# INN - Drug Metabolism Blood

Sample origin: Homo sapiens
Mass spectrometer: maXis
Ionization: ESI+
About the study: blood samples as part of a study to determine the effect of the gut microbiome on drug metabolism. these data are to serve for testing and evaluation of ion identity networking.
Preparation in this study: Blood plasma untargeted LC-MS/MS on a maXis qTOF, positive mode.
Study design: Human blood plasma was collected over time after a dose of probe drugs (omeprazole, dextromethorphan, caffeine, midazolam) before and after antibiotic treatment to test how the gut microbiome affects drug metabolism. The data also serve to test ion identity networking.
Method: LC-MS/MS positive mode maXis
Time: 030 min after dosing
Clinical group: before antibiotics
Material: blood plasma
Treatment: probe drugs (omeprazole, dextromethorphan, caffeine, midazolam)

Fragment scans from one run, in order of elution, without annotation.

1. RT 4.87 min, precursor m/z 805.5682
Product m/z    Relative
    184.073         100
    185.075           6
    745.488           6
    621.481           5

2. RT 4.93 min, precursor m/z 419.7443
Product m/z    Relative
    184.074         100
    225.047          59
    195.000          44
    168.982          41
    219.072          38
    265.261          32
    371.240          32
    207.143          29
    176.981          26
    213.059          26

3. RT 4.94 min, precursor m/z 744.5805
Product m/z    Relative
    184.073         100
    603.540          31
    605.543          10
    185.070          10
    604.533           8
    742.532           6
    478.328           4
    741.548           4
    705.378           4
    186.018           4

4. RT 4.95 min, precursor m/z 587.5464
Product m/z    Relative
    587.549         100
    421.301          20
    361.166          18
    506.365          14
    179.034          12
    340.155          12
    199.035          10
    478.323          10
    184.076           9
    507.356           9

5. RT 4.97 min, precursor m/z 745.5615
Product m/z    Relative
    184.072         100
    603.536          29
    604.540          11
    745.554           7
    742.574           6
    185.076           4
    404.939           3
    699.262           3
    478.304           3
    483.351           3

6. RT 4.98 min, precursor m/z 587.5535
Product m/z    Relative
    587.550         100
    478.336          12
    137.097          10
    433.751          10
    181.998          10
    283.019           9
    221.121           9
    414.225           9
    166.054           8
    279.232           7

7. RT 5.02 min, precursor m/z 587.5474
Product m/z    Relative
    587.548         100
    478.328          11
    343.190          10
    506.367           7
    287.153           7
    354.181           7
    435.983           6
    585.257           6
    515.464           6
    354.055           5

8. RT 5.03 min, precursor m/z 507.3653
Product m/z    Relative
    507.364         100
    505.342          32
    337.153          17
    339.253          15
    499.141          12
    227.127          11
    244.178          11
    264.273          10
    504.338          10
     86.096          10

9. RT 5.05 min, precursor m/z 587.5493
Product m/z    Relative
    587.548         100
    506.355           5
    534.211           4
    361.166           4
    526.285           4
    318.196           4
    525.115           3
    291.090           3
    475.186           3
    531.295           3

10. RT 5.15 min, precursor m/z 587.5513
Product m/z    Relative
    587.550         100
    185.009           4
    299.140           4
    567.516           3
    344.211           3
    131.087           3
    184.070           3
    279.235           3
    221.114           3
    423.768           3

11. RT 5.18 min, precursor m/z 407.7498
Product m/z    Relative
    337.168         100
    199.003          76
    339.168          72
    239.055          67
    163.015          64
    184.073          64
    174.988          54
    213.021          54
    334.177          53
    124.996          50

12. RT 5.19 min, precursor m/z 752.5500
Product m/z    Relative
    184.073         100
    361.275          11
    392.294           3
    362.280           3
    752.559           3
    611.540           3

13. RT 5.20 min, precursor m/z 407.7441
Product m/z    Relative
    184.074         100
    339.162         100
    337.169          57
    405.229          42
    171.028          39
    181.048          39
    338.165          36
    391.331          34
    203.027          32
    185.009          30

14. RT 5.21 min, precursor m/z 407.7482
Product m/z    Relative
    337.165         100
    240.094          50
    334.170          38
    171.002          27
     85.092          27
    229.035          27
    211.059          26
    200.002          26
    335.163          26
    281.090          25

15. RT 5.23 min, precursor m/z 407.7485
Product m/z    Relative
    337.163         100
    338.168          55
    335.152          45
    339.161          40
    189.006          36
    225.042          35
    203.017          30
    352.181          26
    223.028          25
    280.127          24

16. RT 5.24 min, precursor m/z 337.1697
Product m/z    Relative
    337.166         100
    225.043          38
    189.005          33
    185.008          25
    153.019          16
    167.037          15
    191.004          15
    199.002          14
    156.016          14
    201.004          13

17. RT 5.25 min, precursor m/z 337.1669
Product m/z    Relative
    337.166         100
    189.003          31
    239.058          25
    240.070          19
    335.157          19
    185.011          18
    203.022          16
    199.027          14
    255.077          12
    168.978          11

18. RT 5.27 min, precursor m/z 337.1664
Product m/z    Relative
    337.168         100
    205.016          25
    170.997          23
    227.035          23
    179.033          21
    201.022          18
    319.302          18
    225.042          17
    335.149          17
    211.026          16

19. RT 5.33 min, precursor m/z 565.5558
Product m/z    Relative
    282.279         100
    310.310          94
    563.425          40
    327.344          35
    281.297          33
    311.313          27
    300.311          27
    562.431          27
    309.329          21
    299.304          20

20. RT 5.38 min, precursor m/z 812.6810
Product m/z    Relative
    184.073         100
    809.588          25
    808.583          18
    810.595          13
    185.077           8
    146.981           2
    625.527           2

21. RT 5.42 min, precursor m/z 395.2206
Product m/z    Relative
    367.196         100
    313.166          84
    349.192          53
    331.177          49
    333.171          46
    189.007          44
    170.992          44
    177.004          37
    187.006          35
    351.185          34

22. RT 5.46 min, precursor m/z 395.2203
Product m/z    Relative
    367.201         100
    331.181          55
    349.190          43
    313.168          40
    173.008          26
    332.181          23
    262.251          23
    369.195          18
    243.087          18
    333.171          18

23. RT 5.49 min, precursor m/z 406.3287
Product m/z    Relative
    406.327         100
    360.323          25
    184.075          21
    338.166          17
    253.082          15
    234.091          14
    260.070          14
    335.145          13
     85.099          13
    223.042          13

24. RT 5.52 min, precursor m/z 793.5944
Product m/z    Relative
    184.073         100
    185.077          11
    793.597           9
    789.612           7
    789.559           7
    790.563           4
    146.980           3
    780.546           3
    730.491           3
    186.078           3

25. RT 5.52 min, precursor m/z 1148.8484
Product m/z    Relative
    780.549         100
    184.071          80
    758.570          70
    781.559          38
    721.476          34
    760.575          22
    782.565          15
    759.553          13
    722.488          12
    806.570          10

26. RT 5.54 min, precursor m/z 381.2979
Product m/z    Relative
    381.299         100
    283.127          14
    184.072          10
    191.104          10
    357.212           9
    340.166           9
    195.120           9
    206.018           8
    339.180           8
    236.238           8

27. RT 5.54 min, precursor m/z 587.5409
Product m/z    Relative
    587.548         100
    478.330          14
    502.333           7
    337.164           5
    339.170           4
    409.253           3
    239.060           3
    504.323           2
    479.338           2
    506.362           2

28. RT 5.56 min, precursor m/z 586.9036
Product m/z    Relative
    478.330         100
    341.304          45
    502.324          36
    504.338          35
    184.074          34
    337.167          31
    479.333          28
    408.245          26
    503.339          23
    339.159          21

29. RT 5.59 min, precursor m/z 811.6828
Product m/z    Relative
    184.073         100
    808.583          55
    809.587          33
    749.510           9
    625.519           8
    807.574           7
    811.674           6
    146.982           5
    185.076           5
    603.537           5

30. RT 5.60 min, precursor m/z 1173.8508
Product m/z    Relative
    780.552         100
    808.584          86
    184.072          80
    781.555          53
    806.576          37
    809.578          33
    758.572          22
    759.565          19
    783.571          19
    502.327          17

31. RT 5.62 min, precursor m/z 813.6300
Product m/z    Relative
    184.073         100
    810.597          18
    809.585          16
    185.076           8
    811.665           8
    811.599           6
    813.624           3
    146.981           3
    750.512           3
    751.515           2

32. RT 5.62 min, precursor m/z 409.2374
Product m/z    Relative
    184.069         100
    225.042          94
    337.164          73
    339.172          63
    187.005          52
    174.987          49
    190.999          41
    195.048          40
    335.165          39
     86.096          38

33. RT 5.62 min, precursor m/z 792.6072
Product m/z    Relative
    184.073         100
    788.605          20
    185.076          13
    789.618           8
    789.562           6
    790.566           5
    186.078           4
    780.549           4
    781.550           3

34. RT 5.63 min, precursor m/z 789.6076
Product m/z    Relative
    184.073         100
    786.601          34
    787.604          17
    185.076          10
    785.588           6

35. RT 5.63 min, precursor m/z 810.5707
Product m/z    Relative
    184.073         100
    808.584          57
    806.568          17
    807.570          13
    749.509           9
    625.516           8
    146.981           7
    185.077           5
    747.493           4
    750.517           4

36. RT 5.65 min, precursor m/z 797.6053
Product m/z    Relative
    184.073         100
    794.601          15
    502.326           7
    478.331           5
    185.076           5
    793.593           4
    795.621           3
    575.501           3
    781.563           3
    124.999           2

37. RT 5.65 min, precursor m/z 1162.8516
Product m/z    Relative
    780.550         100
    781.557          40
    758.566          40
    184.073          30
    782.560          27
    721.482          21
    759.567          18
    808.579          18
    786.604          16
    806.570          12

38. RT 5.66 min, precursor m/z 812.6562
Product m/z    Relative
    184.073         100
    809.589          33
    808.584          32
    810.597          19
    185.076           7
    749.508           5
    146.980           5
    625.519           4
    626.517           3
    750.516           3

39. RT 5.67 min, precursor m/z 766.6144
Product m/z    Relative
    184.073         100
    185.076           7

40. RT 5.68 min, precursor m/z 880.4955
Product m/z    Relative
    305.983         100
    184.069          15
    878.452          14
    284.002          13
    303.982          12
    306.974          12
    322.023          10
    569.763          10
    575.506          10
    602.268           9

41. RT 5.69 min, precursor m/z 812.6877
Product m/z    Relative
    184.073         100
    809.587          26
    808.584          21
    810.595          15
    185.076           7
    749.509           4
    750.506           4
    625.511           4
    146.981           3
    626.522           3

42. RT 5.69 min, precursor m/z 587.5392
Product m/z    Relative
    299.138         100
    478.330          45
    337.158          41
    506.358          38
    504.336          35
    507.358          30
    210.099          24
    164.999          23
    174.985          23
    421.758          23

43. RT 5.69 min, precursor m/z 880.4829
Product m/z    Relative
    880.486         100
    305.978          92
    878.485          19
    306.983          17
    808.584          13
    758.570          12
    502.338          12
    850.546          12
    349.296          10
    809.578          10

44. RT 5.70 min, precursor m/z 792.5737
Product m/z    Relative
    184.073         100
    788.606          21
    185.076          14
    789.611          11
    186.078           7
    789.563           5
    790.613           4
    790.576           3
    780.554           3

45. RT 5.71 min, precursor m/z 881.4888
Product m/z    Relative
    305.981         100
    881.481          69
    879.516          16
    809.582          12
    859.542          11
    189.171          10
    758.568          10
    810.607          10
    246.913          10
    502.326           9

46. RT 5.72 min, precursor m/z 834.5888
Product m/z    Relative
    184.073         100
    832.588          24
    830.571          17
    831.572          12
    647.504           7
    185.074           7
    146.979           5
    649.519           5
    648.520           5
    772.496           4

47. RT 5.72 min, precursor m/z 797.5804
Product m/z    Relative
    184.072         100
    794.609          13
    185.075           7
    502.332           5
    795.607           5
    780.561           4
    478.329           3
    503.335           3
    186.078           3
    793.582           2

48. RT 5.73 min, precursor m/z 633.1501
Product m/z    Relative
    633.152         100
    371.102          14
    356.066          12
    373.106          11
    372.094          10
    225.043          10
    357.081           8
    373.089           8
    356.937           8
    431.081           8

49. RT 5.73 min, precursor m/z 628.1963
Product m/z    Relative
    371.099         100
    372.099          33
    355.066          33
    223.066          31
    445.118          26
    373.097          24
    391.194          21
    356.065          19
    357.063          19
    225.039          17

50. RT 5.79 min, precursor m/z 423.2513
Product m/z    Relative
    359.206         100
    395.231          59
    173.011          48
    341.201          47
    377.219          38
    378.225          33
    397.224          27
    361.204          26
    184.984          24
    379.224          22

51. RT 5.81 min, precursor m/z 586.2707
Product m/z    Relative
    299.139         100
    300.140          16
    584.262           8
    583.261           4
    286.131           3
    301.146           2
    271.144           2

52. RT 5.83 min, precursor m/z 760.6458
Product m/z    Relative
    184.073         100
    758.570          59
    185.076           6

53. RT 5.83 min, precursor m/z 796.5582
Product m/z    Relative
    184.073         100
    794.593           9
    793.593           8
    792.588           7
    185.076           7
    780.556           5
    146.983           3
    781.551           3
    502.326           3

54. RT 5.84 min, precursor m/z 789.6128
Product m/z    Relative
    184.073         100
    786.600          29
    787.604          15
    185.076          10
    785.588           6
    186.077           2

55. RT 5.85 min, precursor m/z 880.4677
Product m/z    Relative
    880.472         100
    305.983          60
    306.985          12
    184.072          11
    876.698          11
    307.987          10
    876.587           9
    809.582           9
    780.578           8
    802.577           7

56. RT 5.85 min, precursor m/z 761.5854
Product m/z    Relative
    184.073         100
    758.570          34
    759.573          20
    185.076           6

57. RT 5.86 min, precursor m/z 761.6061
Product m/z    Relative
    184.073         100
    758.570          37
    759.573          21
    185.076           6

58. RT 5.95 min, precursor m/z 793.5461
Product m/z    Relative
    184.073         100
    185.073           8
    789.625           7
    780.546           5
    790.625           4
    790.559           4
    781.557           3
    186.076           3
    125.001           2

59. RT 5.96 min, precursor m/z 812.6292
Product m/z    Relative
    184.073         100
    810.599          20
    809.588          17
    808.580          16
    185.076           6
    749.509           4
    146.982           3
    750.513           3
    625.518           3

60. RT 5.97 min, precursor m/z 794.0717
Product m/z    Relative
    184.073         100
    780.556           7
    185.076           4
    790.614           3
    781.551           2
    124.998           2
